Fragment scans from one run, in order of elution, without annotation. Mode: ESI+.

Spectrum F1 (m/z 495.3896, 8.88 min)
98.9844:100 116.9966:11 242.2940:5 267.1712:18 435.3612:18 436.3609:5 493.5438:5

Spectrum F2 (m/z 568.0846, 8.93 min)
117.0905:100 146.1127:20 175.1333:95 233.1767:26 282.2788:37 309.3291:18 310.3066:22 311.3206:20 565.5674:70 566.5682:27

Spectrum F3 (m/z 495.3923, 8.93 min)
98.9840:100 116.9959:4 267.1750:22 435.3593:15 436.3646:13 457.3440:10 493.5548:7

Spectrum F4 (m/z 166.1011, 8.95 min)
75.9774:5 84.0469:7 119.0823:4 124.0877:61 125.0792:17 148.0893:7 166.0985:100

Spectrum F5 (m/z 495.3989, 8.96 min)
98.9842:100 267.1713:26 268.1900:4 270.3216:5 434.4075:5 435.3599:23 436.3466:6 457.3343:7 458.3241:5 479.3825:5

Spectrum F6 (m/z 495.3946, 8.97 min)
98.9839:100 116.9939:5 242.2879:4 267.1710:41 268.1691:5 435.3622:53 437.3688:4 457.3365:10

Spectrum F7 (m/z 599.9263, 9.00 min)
166.0974:43 200.1316:34 227.2003:98 255.2324:100 296.2658:30 435.2046:29 581.2836:31 597.4285:73 598.4067:39 599.9277:39

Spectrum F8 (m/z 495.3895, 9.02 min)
98.9845:100 267.1747:6 268.1738:4 435.3592:20 459.7712:5 493.5515:7

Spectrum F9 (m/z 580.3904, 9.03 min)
212.2096:9 227.2003:17 233.1760:14 255.1619:13 255.2386:15 282.2836:10 341.3207:9 435.3745:8 577.8996:11 580.3885:100

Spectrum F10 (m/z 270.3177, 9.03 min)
149.0741:8 254.2148:4 270.3141:100

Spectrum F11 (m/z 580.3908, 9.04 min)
117.0906:7 227.2010:8 227.8116:5 255.2336:11 282.2773:8 561.4741:5 563.4943:5 577.9080:8 578.4103:6 580.3885:100

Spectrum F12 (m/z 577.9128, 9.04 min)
81.0318:32 101.0961:36 117.0906:70 186.1280:40 227.2020:100 282.2755:30 324.2905:33 561.4932:42 575.3868:68 577.9166:58

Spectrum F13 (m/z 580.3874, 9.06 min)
227.2048:23 255.2290:13 282.2779:28 310.3078:9 324.2906:21 325.2926:8 535.5114:8 545.4883:12 578.3386:7 580.3857:100

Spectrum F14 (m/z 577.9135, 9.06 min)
99.0828:46 175.1309:56 186.1284:65 218.1575:57 227.2018:89 282.2830:55 319.2613:51 574.3602:47 575.3696:100 576.4128:53

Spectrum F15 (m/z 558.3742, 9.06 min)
87.0470:8 124.0866:31 125.0843:13 200.1822:9 227.1972:16 256.2324:9 326.2568:10 350.7264:8 432.3081:7 558.3813:100

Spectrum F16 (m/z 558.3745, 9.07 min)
87.0443:7 124.0876:100 125.0724:5 126.0708:17 199.1711:6 227.1986:7 255.2294:11 269.1622:5 555.4732:5 558.3749:69

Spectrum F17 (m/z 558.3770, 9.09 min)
97.0677:9 124.0879:62 125.0761:13 126.0660:15 126.0951:8 202.8799:9 259.9415:9 511.8629:8 556.3615:8 558.3736:100

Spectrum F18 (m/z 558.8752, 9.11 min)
98.9817:14 124.0871:100 125.0880:18 126.0484:9 126.0884:11 231.2170:10 257.2397:15 437.2248:10 556.3732:11 558.8724:54

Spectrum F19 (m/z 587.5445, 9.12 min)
117.0912:18 175.1300:17 233.1758:15 262.1910:4 291.8797:4 304.8697:5 311.2920:4 433.3188:4 585.3775:5 587.5519:100

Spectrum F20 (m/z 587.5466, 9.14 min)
99.0794:6 117.0909:21 137.1097:3 146.1140:5 175.1319:16 233.1741:7 291.2170:2 407.2967:3 584.4479:4 587.5482:100

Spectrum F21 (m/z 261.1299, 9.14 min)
109.0640:5 149.1034:5 202.0444:6 203.1239:11 221.0602:10 261.1311:100

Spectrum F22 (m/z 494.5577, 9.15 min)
90.0614:5 98.9846:72 243.2846:4 255.2454:6 267.1694:15 435.3573:11 436.3598:4 457.3455:5 492.5463:4 494.5643:100

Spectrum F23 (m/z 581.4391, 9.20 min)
228.1968:1 581.4396:100

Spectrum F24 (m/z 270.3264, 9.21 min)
86.1022:76 114.0930:46 152.1494:49 171.1548:51 176.0934:56 229.9336:41 230.1391:100 231.1474:46 253.1147:73

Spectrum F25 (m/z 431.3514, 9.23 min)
80.9756:5 85.1013:6 98.9839:100 103.0374:4 116.9917:5 165.0928:8 167.0684:13 235.1698:5 429.2835:11 431.3544:54

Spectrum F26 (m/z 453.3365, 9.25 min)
98.9846:20 99.1169:6 166.0587:10 187.0367:47 188.0443:8 228.2181:8 250.0036:7 267.1717:12 284.8068:7 453.3315:100

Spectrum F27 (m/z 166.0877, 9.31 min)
84.0397:5 124.0875:100 125.0740:7 148.0867:13

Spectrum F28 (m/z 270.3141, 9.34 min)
88.0775:3 148.0849:5 170.1929:3 199.0774:4 270.3174:100

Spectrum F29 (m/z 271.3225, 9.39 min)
82.9561:86 85.1005:92 113.1297:86 129.0676:78 131.0520:61 166.1165:53 185.8892:61 202.1297:75 212.0200:83 269.0730:100

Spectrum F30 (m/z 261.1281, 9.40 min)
176.0169:81 192.1175:95 201.1356:90 217.0822:90 229.1507:100

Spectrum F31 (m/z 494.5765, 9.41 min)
98.9845:100 116.9926:9 119.0830:9 133.0209:14 141.1651:7 267.1737:24 435.3582:13 435.4004:7 454.3291:9 492.2687:10

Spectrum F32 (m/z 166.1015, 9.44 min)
84.0461:5 124.0862:100 125.0822:10

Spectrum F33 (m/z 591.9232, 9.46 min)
121.1040:35 156.0819:27 175.1324:32 255.2415:65 310.3036:25 330.2293:25 566.3901:24 589.3938:35 589.5287:31 591.9312:100

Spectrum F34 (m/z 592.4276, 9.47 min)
151.0111:31 227.1954:44 255.2341:42 257.2000:32 283.2600:60 310.3107:100 415.3538:34 589.3469:45 589.4180:38 592.4214:45

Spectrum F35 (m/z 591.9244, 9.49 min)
227.2022:65 310.3029:100 402.7452:38 441.8407:54 533.3061:38 588.5391:43 589.3618:72 589.3920:77 589.4568:37 590.4073:44

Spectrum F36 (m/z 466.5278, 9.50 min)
227.2006:61 239.1524:100 242.2824:56 263.2452:51 264.1610:49 347.2290:63 352.7961:76 418.2946:56 422.3539:63 464.5314:54

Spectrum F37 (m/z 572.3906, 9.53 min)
133.0897:7 141.0700:8 161.0831:7 183.1713:7 270.1342:6 337.9911:5 507.9423:5 565.8073:6 569.3062:13 572.3901:100

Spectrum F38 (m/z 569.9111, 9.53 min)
155.1448:53 200.1293:56 227.2053:73 283.2819:100 309.1985:60 311.3146:94 528.3513:46 559.4166:39 566.5574:89 567.5967:56

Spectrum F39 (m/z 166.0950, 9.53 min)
84.0455:5 85.0419:4 121.0774:3 123.0942:3 124.0870:72 125.0872:13 132.9676:5 148.0890:8 149.0973:3 166.0981:100

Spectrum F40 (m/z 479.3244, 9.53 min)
98.9859:25 100.8521:9 224.1978:8 267.1717:12 281.1026:8 311.1446:8 435.3618:16 436.3577:8 477.3117:10 479.3254:100

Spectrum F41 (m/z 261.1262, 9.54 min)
77.9921:68 177.0766:77 177.1156:64 203.1804:100

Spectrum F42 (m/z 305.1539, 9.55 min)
92.0562:6 152.0112:6 170.0231:6 221.1188:5 243.0761:5 266.1730:6 303.1443:19 305.1567:100

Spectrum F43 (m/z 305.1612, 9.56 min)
91.0531:81 113.0578:16 190.0182:36 209.0852:20 212.2327:38 265.0207:17 287.1302:17 303.1406:100

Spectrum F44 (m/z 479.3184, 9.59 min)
98.9874:39 146.1050:9 190.9728:6 228.2363:10 267.1741:8 365.7178:8 423.2400:8 435.3701:12 436.3708:9 479.3237:100

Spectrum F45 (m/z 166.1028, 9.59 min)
124.0869:100 125.0842:6 148.0842:9

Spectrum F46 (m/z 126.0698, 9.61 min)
83.0851:4 84.0453:5 84.0819:6 108.0653:5 126.0675:100

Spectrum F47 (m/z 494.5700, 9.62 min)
92.9807:3 98.9859:14 116.9898:2 168.0368:2 267.1688:5 416.8860:3 435.3542:3 491.4460:3 492.7130:2 494.5678:100

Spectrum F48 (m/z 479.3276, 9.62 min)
98.9851:15 232.9295:5 267.1841:6 268.1825:5 283.1534:4 283.1768:4 359.0310:4 379.0811:5 435.3594:6 479.3261:100

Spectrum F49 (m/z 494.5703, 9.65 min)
79.0532:4 98.9847:14 242.2702:3 267.1725:6 324.0977:3 435.3667:5 456.9833:4 465.0950:5 492.5420:4 494.5648:100

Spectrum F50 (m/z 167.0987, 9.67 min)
80.9452:5 84.0309:6 84.0451:9 124.0878:100 125.0765:18 127.0623:7 140.1099:5 167.0988:44

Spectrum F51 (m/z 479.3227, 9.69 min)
98.9835:31 99.1176:4 116.9975:3 177.1136:3 207.0995:3 267.1685:4 283.1791:4 311.1402:10 435.3695:6 479.3218:100

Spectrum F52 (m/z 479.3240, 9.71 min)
98.9833:27 116.9880:6 172.0885:5 193.0843:4 267.1703:9 311.1363:6 420.3021:4 456.9839:6 476.2845:5 479.3228:100

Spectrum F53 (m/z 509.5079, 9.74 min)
253.2633:22 254.2469:46 255.2503:15 271.2739:22 282.2789:100 283.2830:25 299.3097:12 310.3061:11 458.7820:11 509.5108:73

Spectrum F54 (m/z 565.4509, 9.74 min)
81.0711:43 264.2754:45 282.2796:57 309.3279:40 310.3097:100 445.2465:34 503.2412:36 562.3237:59 563.3287:80 563.3729:85

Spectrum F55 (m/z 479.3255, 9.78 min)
98.9833:9 100.9915:4 123.0850:4 124.9390:6 141.0711:3 311.1359:6 434.4441:3 435.3364:4 477.2171:5 479.3252:100

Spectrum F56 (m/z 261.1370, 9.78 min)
126.0260:68 161.0954:82 174.0896:53 202.0961:62 213.0143:100 218.1028:62 220.1339:94 245.1497:47

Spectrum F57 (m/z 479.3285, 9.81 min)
87.0472:4 98.9838:33 124.9367:6 140.0687:6 203.0700:5 228.2653:4 240.2471:4 311.1423:8 435.3594:5 479.3248:100

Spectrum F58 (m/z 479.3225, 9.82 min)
98.9851:12 124.9350:6 209.8747:3 234.0218:4 413.0152:3 420.2469:3 435.3651:8 436.3699:3 476.2683:3 479.3242:100

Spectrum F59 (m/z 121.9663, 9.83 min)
80.1008:32 103.0958:25 121.9664:100

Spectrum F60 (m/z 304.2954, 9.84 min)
91.0529:42 113.0617:25 156.9677:33 169.0455:33 190.0216:31 212.2350:100 213.2354:24 258.0023:31 290.1131:40

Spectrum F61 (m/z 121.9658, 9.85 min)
121.9674:86 122.0688:100 122.0969:95

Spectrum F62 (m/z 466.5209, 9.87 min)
163.1383:90 187.0396:77 191.0109:70 222.1355:83 239.1482:100 248.8972:67 342.0525:60 407.2364:70 423.7964:100 464.0980:77

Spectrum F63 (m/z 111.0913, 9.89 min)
77.0385:6 111.0922:100

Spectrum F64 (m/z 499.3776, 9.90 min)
87.0442:7 133.0226:33 205.1155:7 457.3441:19 496.3048:8 496.5703:29 497.2333:17 497.2991:9 497.3279:9 499.3717:100

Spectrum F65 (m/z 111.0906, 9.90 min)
83.0592:6 111.0915:100

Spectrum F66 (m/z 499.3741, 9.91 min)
87.0451:8 101.0686:6 133.0244:24 158.9675:8 226.9548:6 300.9736:6 457.3445:13 496.5648:9 497.2463:11 499.3746:100

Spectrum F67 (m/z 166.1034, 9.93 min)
124.0863:100 125.0718:5 148.0841:8

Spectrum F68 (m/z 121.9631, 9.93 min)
121.0773:17 121.9645:100 122.0713:20 122.0970:52

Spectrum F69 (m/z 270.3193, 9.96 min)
85.1002:6 104.0667:2 127.1520:2 132.9870:3 148.0872:2 152.0066:3 226.2597:2 255.1664:2 270.3158:100

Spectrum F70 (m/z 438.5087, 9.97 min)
86.1045:5 98.9834:70 147.0188:8 152.9670:5 212.0324:5 282.2881:6 295.0010:5 319.1964:8 436.3770:8 438.5025:100

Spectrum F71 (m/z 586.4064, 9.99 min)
81.0703:10 215.0715:10 285.2895:12 300.9465:9 325.3148:11 413.9749:10 451.2828:11 582.8721:12 583.4064:10 586.4147:100

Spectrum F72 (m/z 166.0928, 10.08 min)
81.0410:5 83.0586:5 84.0434:11 123.0939:5 124.0864:100 125.0747:4

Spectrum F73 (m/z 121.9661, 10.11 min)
110.9142:24 121.9653:100

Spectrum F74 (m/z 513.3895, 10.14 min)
87.9768:8 89.0600:10 147.0391:18 184.8902:8 233.0216:9 249.0536:10 345.0182:9 405.2039:8 411.3150:12 513.3892:100

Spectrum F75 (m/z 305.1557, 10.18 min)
91.0541:9 104.0071:6 168.0156:5 170.0282:12 190.0177:6 212.2381:15 258.0050:4 261.7374:5 303.1446:11 305.1557:100

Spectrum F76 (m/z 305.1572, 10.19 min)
74.9578:4 91.0543:5 151.0109:5 155.9621:7 168.0407:17 170.0295:10 190.0182:9 258.0136:5 303.1427:18 305.1560:100

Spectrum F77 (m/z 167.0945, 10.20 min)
121.0806:7 124.0868:100 150.0670:10

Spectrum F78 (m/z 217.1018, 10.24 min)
80.9470:34 90.9782:40 149.0129:7 157.0242:11 158.0689:8 172.1354:9 175.0992:10 175.1218:11 199.0970:8 217.1033:100

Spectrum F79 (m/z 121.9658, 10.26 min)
121.9650:100 122.0952:75

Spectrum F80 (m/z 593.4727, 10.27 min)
101.0696:7 122.0831:8 173.1349:7 228.2009:8 261.0292:7 322.0164:9 561.1790:8 590.3997:19 591.4033:20 593.4745:100

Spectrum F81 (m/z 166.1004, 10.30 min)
83.0613:10 124.0868:100 125.0633:5 125.0840:12 126.0814:6 143.9544:5 148.0881:5 166.0978:91

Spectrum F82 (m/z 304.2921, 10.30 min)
137.1300:17 168.0383:65 170.0316:45 193.1289:25 212.2349:100 213.2484:34 263.9743:18 302.2240:21 302.2931:29 302.3175:23

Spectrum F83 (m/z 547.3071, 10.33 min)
105.1195:15 145.9408:10 177.9888:8 422.2360:8 478.1501:10 479.3215:100 480.3209:22 481.3646:8 545.3685:27 547.3123:19

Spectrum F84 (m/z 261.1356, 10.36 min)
90.9734:5 151.0784:5 158.9682:6 176.0775:5 178.1126:4 180.8700:6 209.0973:4 219.1354:4 258.8029:6 261.1323:100

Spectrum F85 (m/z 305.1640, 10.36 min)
91.0560:14 156.9806:6 168.0324:16 170.0255:9 190.0197:17 191.1046:7 212.2382:8 236.9878:7 303.1395:15 305.1615:100

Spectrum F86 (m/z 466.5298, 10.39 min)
90.9780:3 158.9664:4 170.0332:3 226.9493:3 230.9875:3 233.0365:4 242.2859:6 271.3154:3 423.3467:3 466.5357:100

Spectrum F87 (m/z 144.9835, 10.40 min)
121.9664:100 131.9617:30 144.9816:32

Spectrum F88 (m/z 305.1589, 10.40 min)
91.0545:13 104.0075:6 168.0318:5 170.0313:6 190.0183:16 212.2398:11 213.2402:7 236.9911:5 258.0042:5 305.1563:100

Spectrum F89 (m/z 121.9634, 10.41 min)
95.0585:11 113.9690:12 121.9661:100

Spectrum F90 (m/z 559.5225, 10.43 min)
183.0613:6 226.9471:12 261.1722:7 305.0098:6 325.3018:6 359.1119:8 422.8929:7 516.3311:8 557.3604:6 559.5168:100

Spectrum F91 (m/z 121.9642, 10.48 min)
121.0653:8 121.9659:100 122.0555:9 122.0950:19

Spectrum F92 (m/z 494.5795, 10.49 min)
80.9725:29 82.9441:30 98.9819:40 162.9996:33 190.8743:40 226.9509:31 256.0125:33 321.1647:38 435.3708:34 492.5537:100

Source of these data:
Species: Homo sapiens
Instrument: maXis
Study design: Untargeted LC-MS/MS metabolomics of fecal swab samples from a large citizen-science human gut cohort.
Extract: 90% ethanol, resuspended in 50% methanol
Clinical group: healthy
Material: feces
Dataset: AmericanGut3K dataset
